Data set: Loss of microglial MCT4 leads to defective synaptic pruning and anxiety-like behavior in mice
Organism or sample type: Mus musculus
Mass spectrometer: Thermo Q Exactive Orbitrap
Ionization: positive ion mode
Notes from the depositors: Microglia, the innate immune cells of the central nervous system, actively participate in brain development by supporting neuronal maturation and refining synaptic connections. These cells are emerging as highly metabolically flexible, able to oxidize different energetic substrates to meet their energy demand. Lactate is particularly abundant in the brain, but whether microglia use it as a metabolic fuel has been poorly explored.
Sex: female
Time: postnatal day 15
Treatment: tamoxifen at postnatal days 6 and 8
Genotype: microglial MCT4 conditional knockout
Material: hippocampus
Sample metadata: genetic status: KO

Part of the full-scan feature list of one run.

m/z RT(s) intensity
90.977 49 8.0e4
352.055 49 7.4e4
346.047 49 6.4e4
102.038 49 6.3e4
76.021 49 6.3e4
190.988 49 5.9e4
81.070 49 5.6e4
110.025 49 5.3e4
179.049 50 1.8e5
233.059 50 1.1e5
613.160 50 9.9e4
224.480 50 6.7e4
537.059 50 6.5e4
213.979 50 5.9e4
107.518 50 5.6e4
123.052 50 1.3e5
231.029 50 1.2e5
132.082 50 6.2e4
228.991 50 6.2e4
213.018 50 6.1e5
133.032 50 5.4e5
389.050 50 4.5e5
327.952 50 4.0e5
211.039 50 3.5e5
123.060 50 3.0e5
214.011 50 2.4e5
149.033 50 2.0e5
246.019 50 1.8e5
281.528 50 1.8e5
136.005 50 1.7e5
138.043 50 1.5e5
334.076 50 1.3e5
578.022 50 1.3e5
232.013 50 1.3e5
174.024 50 1.2e5
104.053 50 1.2e5
190.003 50 1.1e5
242.502 50 1.1e5
156.518 50 1.0e5
297.962 50 9.9e4
427.005 50 9.9e4
274.972 50 9.7e4
487.027 50 8.6e4
502.999 50 8.4e4
562.050 50 8.3e4
301.034 50 7.3e4
145.010 50 5.5e4
104.523 50 5.3e4
185.985 51 5.0e5
220.019 51 5.0e5
373.085 51 4.6e5
116.034 51 4.0e5
203.996 51 3.7e5
123.060 51 2.8e5
170.013 51 2.6e5
106.023 51 2.5e5
225.016 51 2.1e5
320.007 51 2.0e5
152.521 51 2.0e5
188.023 51 2.0e5
524.103 51 1.8e5
218.024 51 1.7e5
290.045 51 1.6e5
199.017 51 1.6e5
275.980 51 1.5e5
254.045 51 1.5e5
231.991 51 1.5e5
174.034 51 1.4e5
260.007 51 1.4e5
202.029 51 1.4e5
152.002 51 1.4e5
137.525 51 1.2e5
318.999 51 1.2e5
312.027 51 1.2e5
395.067 51 1.1e5
220.507 51 1.0e5
173.034 51 1.0e5
304.034 51 1.0e5
181.006 51 9.9e4
273.039 51 9.0e4
269.006 51 8.7e4
70.029 51 8.6e4
156.024 51 7.8e4
295.066 51 7.8e4
208.999 51 7.7e4
125.516 51 7.4e4
347.040 51 7.2e4
187.985 51 7.1e4
174.516 51 6.6e4
349.934 51 6.4e4
262.062 51 6.1e4
262.023 51 5.4e4
189.980 51 4.4e4
115.029 51 7.2e5
153.041 51 3.5e5
205.029 51 1.7e5
130.526 51 1.7e5
114.009 51 1.1e5
233.113 51 9.9e4
242.935 51 7.4e4
243.990 51 6.5e4
128.986 51 5.6e4
278.125 51 5.5e4
113.035 51 3.3e5
245.077 51 1.5e5
233.982 51 6.9e4
345.002 51 6.0e4
135.003 52 4.8e5
174.992 52 1.9e5
248.149 52 1.3e5
103.521 52 1.3e5
230.983 52 1.3e5
190.964 52 1.2e5
349.118 52 1.1e5
183.042 52 1.1e5
193.002 52 1.0e5
331.915 52 1.0e5
113.960 52 9.5e4
267.059 52 7.4e4
136.076 52 5.8e5
165.055 52 4.2e5
215.016 52 3.7e5
123.044 52 2.7e5
216.018 52 2.2e5
115.964 52 2.0e5
287.980 52 2.0e5
119.049 52 1.3e5
268.104 52 1.3e5
147.044 52 1.1e5
212.946 52 1.1e5
113.967 52 1.0e5
212.053 52 9.8e4
210.061 52 8.9e4
121.966 52 7.7e4
133.515 52 7.0e4
242.983 52 6.7e4
114.055 52 6.7e4
267.989 52 5.9e4
213.983 52 4.6e4
190.071 52 1.2e5
154.984 52 9.8e4
176.499 52 9.4e4
164.991 52 7.2e4
222.023 52 5.5e4
144.957 52 4.4e4
229.032 53 4.5e4
437.134 53 6.9e4
196.009 53 6.5e4
191.935 53 6.4e4
329.969 53 3.2e4
115.964 54 1.9e5
101.060 54 7.6e4
222.012 54 6.0e4
210.128 54 1.5e5
85.065 54 7.1e4
109.101 54 6.9e4
140.523 54 4.9e4
117.982 54 4.6e4
90.009 54 2.1e5
154.059 54 1.9e5
113.060 54 1.1e5
154.942 54 6.7e4
187.127 54 4.4e4
252.944 55 8.0e4
172.953 55 7.8e4
170.033 55 4.8e4
180.472 55 3.7e4
119.001 55 1.5e5
136.049 55 1.4e5
83.038 55 5.2e4
181.123 55 3.9e4
123.117 55 3.5e4
211.941 55 4.5e5
126.987 55 2.0e5
99.055 55 8.2e4
157.086 55 4.7e4
159.113 56 1.0e5
157.021 56 7.8e4
70.065 56 5.0e4
177.980 56 4.9e4
231.028 56 4.8e4
167.107 56 4.6e4
151.938 56 4.0e4
131.980 56 3.8e4
108.518 56 5.4e4
287.087 57 7.7e4
152.057 57 1.9e5
284.099 57 1.7e5
181.032 57 1.5e5
221.015 57 8.9e4
456.994 57 6.6e4
139.076 57 6.0e4
245.161 57 5.5e4
307.044 57 2.3e5
359.017 57 1.9e5
110.016 57 1.6e5
400.044 57 1.4e5
189.018 57 1.4e5
154.984 57 1.3e5
174.535 57 1.0e5
70.514 57 7.2e4
172.026 57 7.2e4
199.528 57 6.8e4
191.520 57 6.5e4
369.013 57 6.4e4
343.045 57 5.0e4
177.523 57 4.6e4
137.000 57 4.6e4
123.965 57 3.0e4
200.526 58 7.2e5
322.077 58 5.8e5
241.155 58 2.8e5
344.059 58 2.4e5
153.998 58 2.1e5
255.006 58 1.5e5
209.015 58 1.5e5
99.044 58 1.2e5
104.524 58 9.1e4
180.012 58 7.7e4
208.191 58 7.6e4
252.990 58 7.1e4
182.993 58 6.6e4
129.026 58 6.0e4
127.967 58 5.7e4
101.024 58 4.7e4
181.084 58 4.7e4
77.043 58 4.7e4
304.066 58 4.6e4
195.138 58 4.5e4
213.979 58 1.7e5
198.008 58 1.2e5
218.959 58 8.4e4
95.086 58 6.9e4
222.023 58 4.3e4
239.011 58 4.1e4
189.980 58 3.4e4
115.964 58 2.8e5
101.528 58 7.7e4
169.123 58 4.8e4
115.979 58 4.3e4
242.536 58 3.8e4
197.985 59 7.4e4
184.990 59 4.1e4
143.959 59 3.9e4
211.132 59 3.1e4
176.038 59 1.9e5
94.065 59 5.7e4
189.007 59 5.5e4
204.980 59 5.3e4
182.994 60 1.1e5
181.993 60 8.3e4
142.034 60 5.1e4
131.980 60 4.8e4
113.031 60 4.8e4
164.067 60 4.4e4
100.051 60 4.3e4
129.066 60 4.3e4
89.002 60 3.9e4
264.990 60 4.8e4
194.118 61 4.2e5
175.048 61 3.7e5
153.066 61 2.8e5
173.079 61 2.5e5
154.984 61 1.5e5
154.050 61 1.0e5
151.097 61 8.9e4
133.975 61 8.8e4
229.155 61 8.2e4
162.059 61 7.8e4
185.042 61 7.4e4
159.006 61 6.7e4
112.520 61 5.1e4
210.933 61 5.1e4
97.065 61 4.4e4
181.122 61 4.1e4
86.026 61 3.9e4
201.991 61 3.8e4
97.040 61 3.5e4
123.117 61 3.5e4
98.961 61 3.3e4
116.962 61 1.4e5
100.014 61 6.3e4
127.039 61 5.4e4
305.899 61 4.2e4
332.934 61 4.0e4
109.065 61 3.1e4
196.155 61 4.4e4
107.517 62 4.8e4
124.041 62 4.0e4
212.092 62 3.7e4
218.139 62 3.7e5
68.993 62 3.3e5
182.977 62 8.9e4
111.023 62 8.9e4
262.165 62 7.9e4
322.107 62 3.4e4
197.993 62 3.3e4
139.999 62 2.7e4
151.938 62 4.0e4
125.964 63 5.2e4
100.039 63 2.8e4
136.076 63 4.6e4
111.537 63 4.3e4
86.006 63 2.8e4
241.216 64 3.4e4
90.523 64 7.9e4
193.989 64 5.2e4
114.017 64 4.0e4
111.023 64 8.7e4
112.520 64 5.4e4
154.984 65 1.7e5
608.088 65 5.0e4
150.996 65 4.4e4
98.060 65 3.9e4
181.084 65 3.3e4
158.973 65 3.2e4
94.547 65 6.2e4
183.982 65 3.8e4
280.962 65 5.1e4
355.876 65 3.0e4
113.007 66 9.3e4
209.974 66 4.1e4
131.979 66 3.7e4
296.971 66 3.5e4
255.029 67 3.9e4
181.015 67 5.5e4
112.520 67 5.1e4
247.965 67 4.4e4
72.009 67 3.4e4
140.991 67 3.0e4
87.055 67 3.3e4
141.953 68 4.3e4
155.071 68 3.4e4
110.016 68 2.6e5
94.521 68 3.6e4
78.501 68 3.0e4
194.118 68 4.7e5
132.531 68 5.5e4
115.964 69 3.4e5
154.984 69 1.6e5
117.960 69 1.4e5
111.023 69 1.4e5
135.992 69 6.8e4
219.988 69 6.5e4
103.054 69 5.9e4
126.956 69 5.4e4
209.974 69 4.6e4
103.532 69 4.4e4
89.011 69 3.5e4
77.999 69 6.6e5
198.001 69 1.6e5
117.982 69 6.4e4
155.001 69 5.6e4
197.993 69 4.6e4
184.990 69 4.6e4
131.980 69 4.0e4
269.284 69 3.7e4
148.019 69 5.0e5
72.937 69 2.7e5
171.035 69 2.6e5
158.986 69 2.2e5
199.030 69 2.2e5
112.967 69 2.0e5
185.024 69 1.7e5
153.139 69 1.6e5
154.996 69 1.4e5
197.001 69 1.2e5
123.081 69 1.1e5
164.930 69 1.1e5
182.977 69 9.8e4
163.491 69 8.6e4
145.036 69 7.5e4
236.957 69 7.3e4
107.529 69 6.6e4
106.029 69 6.3e4
181.015 69 6.1e4
255.232 69 5.9e4
332.933 69 5.8e4
141.051 69 5.7e4
173.079 69 5.7e4
119.014 69 5.6e4
118.065 69 5.6e4
124.544 69 5.5e4
165.983 69 5.4e4
187.127 69 5.0e4
150.996 69 4.8e4
172.153 69 4.8e4
170.961 69 4.3e4
157.086 69 4.2e4
150.128 69 4.1e4
118.032 69 3.9e4
116.524 69 3.8e4
106.992 69 3.7e4
82.519 69 3.3e4
189.980 69 3.3e4
68.993 70 4.4e5
138.495 70 4.2e5
92.522 70 3.2e5
154.984 70 2.0e5
110.023 70 1.9e5
